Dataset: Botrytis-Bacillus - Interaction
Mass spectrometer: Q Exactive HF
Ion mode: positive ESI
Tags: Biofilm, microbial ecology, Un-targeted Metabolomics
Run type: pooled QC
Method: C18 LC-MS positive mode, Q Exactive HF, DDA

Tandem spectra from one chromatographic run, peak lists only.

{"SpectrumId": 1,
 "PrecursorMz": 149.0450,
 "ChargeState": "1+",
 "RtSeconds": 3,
 "msms": [[65.0393,0.104],[73.0475,0.493],[75.0267,0.288],[91.0580,1.000],[93.0371,0.506],[115.9703,0.258],[121.0285,0.318],[131.0327,0.094],[138.9862,0.137],[149.0447,0.502]]}

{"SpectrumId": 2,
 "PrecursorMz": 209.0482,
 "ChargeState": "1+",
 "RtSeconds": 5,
 "msms": [[106.9254,0.148],[203.9389,1.000],[209.0466,0.249]]}

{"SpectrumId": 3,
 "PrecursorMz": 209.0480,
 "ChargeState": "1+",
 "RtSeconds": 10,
 "msms": [[143.9646,0.193],[185.9285,0.174],[203.9381,1.000],[209.0495,0.186]]}

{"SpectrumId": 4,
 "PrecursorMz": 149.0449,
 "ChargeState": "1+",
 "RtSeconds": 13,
 "msms": [[65.0391,0.103],[73.0474,0.324],[75.0267,0.381],[91.0579,1.000],[93.0372,0.534],[115.9702,0.316],[121.0286,0.312],[138.9857,0.116],[143.9775,0.127],[149.0449,0.429]]}

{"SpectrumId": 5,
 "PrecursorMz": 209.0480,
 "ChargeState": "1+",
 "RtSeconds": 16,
 "msms": [[68.0377,0.111],[185.9277,0.292],[203.9387,1.000],[209.0480,0.271]]}

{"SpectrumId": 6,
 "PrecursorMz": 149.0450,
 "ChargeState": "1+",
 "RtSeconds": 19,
 "msms": [[65.0393,0.191],[73.0472,0.574],[75.0268,0.313],[91.0577,1.000],[93.0371,0.481],[121.0286,0.410],[121.0383,0.113],[149.0446,0.689]]}

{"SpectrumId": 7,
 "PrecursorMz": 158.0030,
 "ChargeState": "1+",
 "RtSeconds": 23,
 "msms": [[72.0814,0.050],[78.9975,0.075],[97.0080,0.352],[106.9923,0.196],[113.0598,0.043],[125.0027,1.000]]}

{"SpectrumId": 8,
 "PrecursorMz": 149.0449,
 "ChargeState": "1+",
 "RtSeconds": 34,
 "msms": [[65.0394,0.128],[73.0474,0.374],[75.0268,0.294],[91.0579,1.000],[93.0368,0.384],[115.9701,0.269],[116.9664,0.137],[121.0286,0.382],[138.9863,0.154],[149.0451,0.521]]}

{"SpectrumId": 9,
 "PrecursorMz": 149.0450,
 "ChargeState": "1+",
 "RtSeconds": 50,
 "msms": [[65.0392,0.150],[73.0473,0.499],[75.0268,0.255],[91.0579,1.000],[93.0375,0.514],[115.9703,0.243],[116.9662,0.143],[121.0286,0.396],[138.9868,0.120],[149.0449,0.573]]}

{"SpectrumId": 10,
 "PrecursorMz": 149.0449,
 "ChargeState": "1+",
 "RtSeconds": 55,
 "msms": [[73.0475,0.430],[75.0268,0.300],[91.0579,1.000],[93.0373,0.485],[115.9701,0.301],[116.9662,0.190],[121.0292,0.381],[121.0386,0.116],[143.9769,0.115],[149.0449,0.373]]}

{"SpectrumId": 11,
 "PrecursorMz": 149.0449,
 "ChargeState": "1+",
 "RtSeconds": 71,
 "msms": [[65.0390,0.133],[73.0472,0.509],[75.0267,0.210],[91.0578,1.000],[93.0373,0.514],[115.9701,0.281],[116.9667,0.115],[121.0285,0.347],[138.9854,0.150],[149.0443,0.521]]}

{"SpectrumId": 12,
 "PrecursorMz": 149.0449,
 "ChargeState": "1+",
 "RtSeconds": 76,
 "msms": [[73.0474,0.325],[75.0269,0.189],[91.0578,1.000],[93.0371,0.471],[115.9701,0.288],[116.9667,0.097],[121.0286,0.253],[121.0384,0.126],[138.9858,0.088],[149.0449,0.616]]}

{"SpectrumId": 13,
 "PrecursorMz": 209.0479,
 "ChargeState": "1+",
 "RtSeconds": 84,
 "msms": [[50.4446,0.166],[62.4548,0.175],[90.6871,0.194],[94.7896,0.177],[185.9263,0.218],[203.9385,1.000]]}

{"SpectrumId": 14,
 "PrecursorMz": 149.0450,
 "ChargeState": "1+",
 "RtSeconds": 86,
 "msms": [[65.0392,0.161],[73.0475,0.570],[75.0266,0.364],[91.0578,1.000],[93.0372,0.713],[115.9704,0.298],[116.9663,0.248],[121.0287,0.416],[138.9865,0.173],[149.0444,0.620]]}

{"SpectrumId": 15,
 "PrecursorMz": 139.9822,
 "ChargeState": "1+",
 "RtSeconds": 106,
 "msms": [[80.9456,0.204],[98.9557,0.060],[116.9663,1.000],[139.9822,0.469]]}

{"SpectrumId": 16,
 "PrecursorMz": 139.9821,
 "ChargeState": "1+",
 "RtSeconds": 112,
 "msms": [[80.9457,0.214],[98.9559,0.067],[116.9663,1.000],[139.9822,0.504]]}

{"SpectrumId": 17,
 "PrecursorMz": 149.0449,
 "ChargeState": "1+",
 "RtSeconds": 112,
 "msms": [[73.0474,0.625],[75.0267,0.319],[91.0578,1.000],[93.0373,0.667],[111.0436,0.098],[115.9703,0.301],[121.0284,0.387],[138.9863,0.140],[149.0450,0.620]]}

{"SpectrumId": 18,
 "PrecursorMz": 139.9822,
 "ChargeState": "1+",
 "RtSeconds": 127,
 "msms": [[74.0970,0.048],[80.9456,0.201],[98.9560,0.076],[116.9663,1.000],[139.9822,0.516]]}

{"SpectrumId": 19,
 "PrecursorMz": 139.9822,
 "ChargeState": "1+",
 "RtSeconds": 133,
 "msms": [[74.0972,0.056],[80.9456,0.212],[98.9564,0.068],[116.9663,1.000],[139.9822,0.508]]}

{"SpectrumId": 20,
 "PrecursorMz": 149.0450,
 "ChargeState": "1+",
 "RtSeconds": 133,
 "msms": [[65.0390,0.114],[73.0473,0.289],[75.0267,0.236],[91.0580,1.000],[93.0373,0.475],[115.9699,0.230],[116.9663,0.127],[121.0284,0.217],[138.9858,0.092],[149.0446,0.458]]}

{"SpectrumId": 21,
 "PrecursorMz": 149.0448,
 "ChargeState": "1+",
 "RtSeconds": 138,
 "msms": [[65.0392,0.178],[73.0474,0.434],[75.0269,0.256],[79.9493,0.124],[91.0579,1.000],[93.0376,0.544],[115.9700,0.197],[121.0288,0.443],[138.9859,0.139],[149.0442,0.528]]}

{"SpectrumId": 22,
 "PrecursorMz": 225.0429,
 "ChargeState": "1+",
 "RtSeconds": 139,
 "msms": [[73.2379,0.085],[124.7321,0.079],[141.6538,0.085],[221.0393,0.330],[225.0422,1.000]]}

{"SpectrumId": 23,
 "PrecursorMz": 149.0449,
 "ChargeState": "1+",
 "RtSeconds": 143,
 "msms": [[65.0391,0.111],[73.0473,0.476],[75.0269,0.259],[91.0579,1.000],[93.0375,0.585],[115.9700,0.283],[121.0285,0.348],[121.0386,0.168],[149.0440,0.630]]}

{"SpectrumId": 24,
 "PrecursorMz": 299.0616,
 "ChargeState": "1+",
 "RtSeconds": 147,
 "msms": [[73.0474,0.050],[111.9116,0.050],[172.0057,0.059],[218.1224,0.055],[220.7539,0.106],[281.0516,0.066],[283.0286,0.193],[285.0271,0.111],[299.0618,1.000]]}

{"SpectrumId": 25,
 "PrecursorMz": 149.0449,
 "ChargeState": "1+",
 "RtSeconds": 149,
 "msms": [[73.0472,0.393],[75.0266,0.306],[91.0579,1.000],[93.0367,0.320],[115.9701,0.340],[116.9668,0.106],[121.0285,0.312],[121.0383,0.127],[138.9858,0.099],[149.0451,0.395]]}

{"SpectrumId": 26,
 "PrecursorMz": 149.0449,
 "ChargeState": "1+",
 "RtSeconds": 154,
 "msms": [[65.0389,0.117],[73.0474,0.493],[75.0267,0.210],[91.0579,1.000],[93.0369,0.319],[115.9703,0.211],[116.9671,0.127],[121.0285,0.413],[121.0389,0.113],[149.0453,0.422]]}

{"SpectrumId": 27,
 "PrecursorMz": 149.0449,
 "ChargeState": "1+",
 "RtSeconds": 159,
 "msms": [[73.0474,0.407],[75.0266,0.292],[91.0580,1.000],[93.0375,0.472],[108.1475,0.099],[115.9700,0.209],[121.0284,0.407],[121.0383,0.116],[138.9867,0.135],[149.0448,0.521]]}

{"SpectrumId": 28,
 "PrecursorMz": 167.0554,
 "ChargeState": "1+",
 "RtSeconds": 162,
 "msms": [[79.0542,0.303],[95.1028,0.275],[107.0858,0.683],[167.0553,1.000]]}

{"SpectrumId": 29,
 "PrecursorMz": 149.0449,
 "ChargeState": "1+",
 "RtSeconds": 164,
 "msms": [[65.0392,0.106],[73.0473,0.336],[75.0266,0.287],[91.0578,1.000],[93.0370,0.633],[114.1520,0.113],[115.9701,0.201],[121.0284,0.489],[121.0379,0.111],[149.0446,0.492]]}

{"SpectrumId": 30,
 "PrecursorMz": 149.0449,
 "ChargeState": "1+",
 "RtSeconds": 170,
 "msms": [[73.0474,0.449],[75.0270,0.254],[79.8942,0.100],[91.0579,1.000],[93.0369,0.393],[105.0627,0.094],[115.9700,0.181],[121.0285,0.413],[137.1786,0.112],[149.0443,0.440]]}

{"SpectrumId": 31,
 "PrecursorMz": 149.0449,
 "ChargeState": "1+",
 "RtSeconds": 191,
 "msms": [[65.0391,0.107],[73.0473,0.314],[75.0267,0.230],[91.0578,1.000],[93.0375,0.427],[115.9704,0.162],[117.1304,0.082],[121.0284,0.403],[121.0382,0.079],[149.0445,0.420]]}

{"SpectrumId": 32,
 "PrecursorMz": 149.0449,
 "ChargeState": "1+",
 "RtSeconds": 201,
 "msms": [[65.0390,0.162],[73.0472,0.450],[75.0266,0.295],[79.9495,0.090],[91.0579,1.000],[93.0373,0.442],[115.9702,0.161],[116.9660,0.084],[121.0288,0.411],[149.0452,0.493]]}

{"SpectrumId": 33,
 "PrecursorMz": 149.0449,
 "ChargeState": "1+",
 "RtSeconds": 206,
 "msms": [[65.0391,0.182],[73.0472,0.409],[75.0267,0.263],[91.0579,1.000],[93.0368,0.406],[115.9699,0.234],[116.9656,0.146],[121.0285,0.607],[138.9860,0.122],[149.0443,0.468]]}

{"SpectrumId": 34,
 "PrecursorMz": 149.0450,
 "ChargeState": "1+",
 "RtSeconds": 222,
 "msms": [[65.0393,0.170],[73.0473,0.427],[75.0267,0.300],[91.0580,1.000],[93.0375,0.461],[121.0287,0.479],[139.1309,0.101],[149.0449,0.389]]}

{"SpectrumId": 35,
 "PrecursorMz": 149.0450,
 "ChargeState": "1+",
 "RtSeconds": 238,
 "msms": [[73.0473,0.501],[75.0267,0.378],[91.0578,1.000],[93.0373,0.639],[110.0994,0.140],[115.9699,0.150],[121.0287,0.560],[121.0383,0.157],[121.0647,0.128],[149.0450,0.619]]}

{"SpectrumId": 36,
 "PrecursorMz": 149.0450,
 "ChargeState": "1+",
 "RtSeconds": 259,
 "msms": [[50.0362,0.076],[72.0667,0.094],[73.0473,0.374],[75.0269,0.256],[91.0579,1.000],[93.0368,0.361],[121.0284,0.447],[121.0384,0.161],[149.0451,0.376]]}

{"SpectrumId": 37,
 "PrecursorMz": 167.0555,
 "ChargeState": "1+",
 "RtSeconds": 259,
 "msms": [[84.9603,0.564],[85.0235,0.457],[150.8805,0.519],[167.0553,1.000]]}

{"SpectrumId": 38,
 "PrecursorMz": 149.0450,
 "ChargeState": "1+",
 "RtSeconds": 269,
 "msms": [[65.0392,0.210],[73.0476,0.474],[75.0266,0.253],[79.0535,0.084],[91.0578,1.000],[93.0370,0.393],[116.9673,0.107],[121.0288,0.546],[121.0371,0.095],[149.0445,0.550]]}

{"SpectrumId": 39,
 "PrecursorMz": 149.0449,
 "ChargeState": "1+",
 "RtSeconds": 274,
 "msms": [[53.9275,0.074],[65.0393,0.327],[73.0476,0.253],[75.0267,0.136],[91.0580,0.605],[93.0369,0.322],[111.0449,0.109],[115.9698,0.074],[121.0287,1.000],[121.0397,0.186]]}

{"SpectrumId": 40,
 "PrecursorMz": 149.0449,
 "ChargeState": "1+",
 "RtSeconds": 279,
 "msms": [[65.0392,0.237],[73.0473,0.455],[75.0267,0.271],[91.0578,1.000],[91.8906,0.108],[91.9957,0.108],[93.0375,0.545],[121.0286,0.831],[121.0389,0.193],[149.0442,0.593]]}

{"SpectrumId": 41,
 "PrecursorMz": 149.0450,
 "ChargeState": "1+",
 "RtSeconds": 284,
 "msms": [[67.0758,0.118],[73.0474,0.487],[75.0268,0.235],[91.0579,1.000],[93.0375,0.516],[101.9811,0.095],[121.0285,0.578],[121.0391,0.206],[149.0443,0.511]]}

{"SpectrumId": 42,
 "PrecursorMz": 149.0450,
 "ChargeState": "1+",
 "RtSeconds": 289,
 "msms": [[65.0393,0.173],[73.0473,0.324],[75.0266,0.308],[91.0580,1.000],[93.0375,0.528],[121.0287,0.576],[121.0382,0.135],[149.0446,0.621]]}

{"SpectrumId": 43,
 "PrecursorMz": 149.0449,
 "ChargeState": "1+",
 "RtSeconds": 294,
 "msms": [[65.0392,0.236],[73.0474,0.576],[75.0268,0.391],[91.0580,1.000],[93.0370,0.545],[118.8963,0.118],[121.0285,0.534],[121.0381,0.149],[127.0253,0.131],[149.0440,0.592]]}

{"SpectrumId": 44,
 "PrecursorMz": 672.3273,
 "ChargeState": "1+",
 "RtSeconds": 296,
 "msms": [[268.0966,1.000],[286.1074,0.281],[314.1386,0.170]]}

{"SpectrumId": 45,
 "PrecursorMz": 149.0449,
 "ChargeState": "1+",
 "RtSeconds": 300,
 "msms": [[73.0475,0.491],[75.0266,0.226],[91.0579,1.000],[93.0367,0.346],[121.0285,0.433],[121.0379,0.102],[149.0443,0.496]]}

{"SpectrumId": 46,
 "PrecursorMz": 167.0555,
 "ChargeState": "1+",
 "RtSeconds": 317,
 "msms": [[59.0281,0.496],[63.9294,0.460],[95.0495,1.000],[167.0555,0.940]]}

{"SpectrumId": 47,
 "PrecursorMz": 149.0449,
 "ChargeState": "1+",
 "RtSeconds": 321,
 "msms": [[65.0390,0.154],[73.0472,0.506],[75.0270,0.428],[91.0580,1.000],[93.0374,0.686],[121.0289,0.770],[121.0373,0.139],[149.0448,0.536]]}

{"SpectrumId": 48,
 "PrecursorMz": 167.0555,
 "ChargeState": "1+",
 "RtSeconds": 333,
 "msms": [[95.0491,0.955],[96.0587,0.638],[125.1076,0.747],[129.0842,0.624],[167.0550,1.000]]}

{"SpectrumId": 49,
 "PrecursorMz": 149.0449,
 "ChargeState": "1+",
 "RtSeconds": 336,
 "msms": [[63.0004,0.089],[73.0473,0.366],[75.0266,0.223],[91.0580,1.000],[93.0371,0.320],[121.0280,0.427],[121.0380,0.165],[149.0447,0.562]]}

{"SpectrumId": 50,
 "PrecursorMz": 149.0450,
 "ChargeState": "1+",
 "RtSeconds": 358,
 "msms": [[65.0393,0.356],[70.9215,0.197],[73.0478,0.422],[75.0272,0.246],[91.0580,1.000],[93.0372,0.416],[111.8430,0.178],[121.0291,0.907],[121.0389,0.170],[149.0454,0.645]]}

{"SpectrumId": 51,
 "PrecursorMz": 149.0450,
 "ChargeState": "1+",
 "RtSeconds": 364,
 "msms": [[65.0395,0.248],[66.0309,0.164],[73.0471,0.426],[90.0373,0.159],[91.0578,1.000],[93.0372,0.321],[93.0705,0.204],[121.0284,0.784],[121.0385,0.316],[149.0444,0.410]]}

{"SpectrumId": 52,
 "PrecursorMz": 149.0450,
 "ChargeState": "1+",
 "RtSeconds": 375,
 "msms": [[65.0393,0.573],[121.0285,1.000],[145.8687,0.472]]}

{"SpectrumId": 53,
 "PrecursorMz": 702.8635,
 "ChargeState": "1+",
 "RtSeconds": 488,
 "msms": [[90.9771,0.714],[158.9641,0.658],[226.9514,1.000],[362.9252,0.091]]}

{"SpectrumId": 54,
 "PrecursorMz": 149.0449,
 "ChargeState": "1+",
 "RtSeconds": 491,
 "msms": [[73.0472,0.506],[73.9721,0.274],[91.0577,0.815],[93.0370,0.329],[121.0284,1.000],[149.0450,0.681]]}

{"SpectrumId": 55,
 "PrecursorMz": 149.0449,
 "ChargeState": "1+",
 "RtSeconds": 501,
 "msms": [[65.0393,0.199],[72.9377,0.143],[73.0473,0.348],[75.0264,0.320],[91.0580,1.000],[93.0064,0.138],[93.0369,0.498],[121.0290,0.813],[121.0383,0.151],[149.0452,0.530]]}

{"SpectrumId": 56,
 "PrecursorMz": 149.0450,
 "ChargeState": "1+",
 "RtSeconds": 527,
 "msms": [[73.0473,0.399],[75.0268,0.251],[91.0578,1.000],[93.0371,0.468],[107.9066,0.199],[115.9701,0.298],[121.0285,0.278],[138.9863,0.197],[143.9277,0.214],[149.0451,0.383]]}

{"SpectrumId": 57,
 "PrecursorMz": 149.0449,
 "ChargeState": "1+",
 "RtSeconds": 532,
 "msms": [[73.0473,0.433],[75.0268,0.245],[91.0577,1.000],[93.0374,0.524],[107.9061,0.150],[115.9699,0.351],[116.9667,0.147],[121.0284,0.433],[143.9276,0.155],[149.0445,0.483]]}

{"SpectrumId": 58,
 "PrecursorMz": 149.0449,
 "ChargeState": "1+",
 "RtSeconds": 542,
 "msms": [[65.0393,0.164],[73.0473,0.394],[75.0267,0.238],[91.0578,1.000],[93.0374,0.549],[107.9064,0.176],[115.9702,0.305],[121.0285,0.401],[143.9272,0.161],[149.0446,0.594]]}

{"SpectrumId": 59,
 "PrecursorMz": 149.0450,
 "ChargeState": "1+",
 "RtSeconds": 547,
 "msms": [[73.0471,0.402],[75.0267,0.318],[91.0580,1.000],[93.0370,0.393],[115.9701,0.328],[116.9664,0.126],[121.0284,0.391],[121.0391,0.154],[138.9863,0.165],[149.0446,0.562]]}

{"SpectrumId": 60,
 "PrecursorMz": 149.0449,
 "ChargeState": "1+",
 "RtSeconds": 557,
 "msms": [[65.0393,0.158],[73.0473,0.485],[75.0268,0.260],[91.0579,1.000],[93.0372,0.494],[115.9706,0.212],[116.9669,0.174],[121.0286,0.327],[143.9278,0.122],[149.0443,0.566]]}
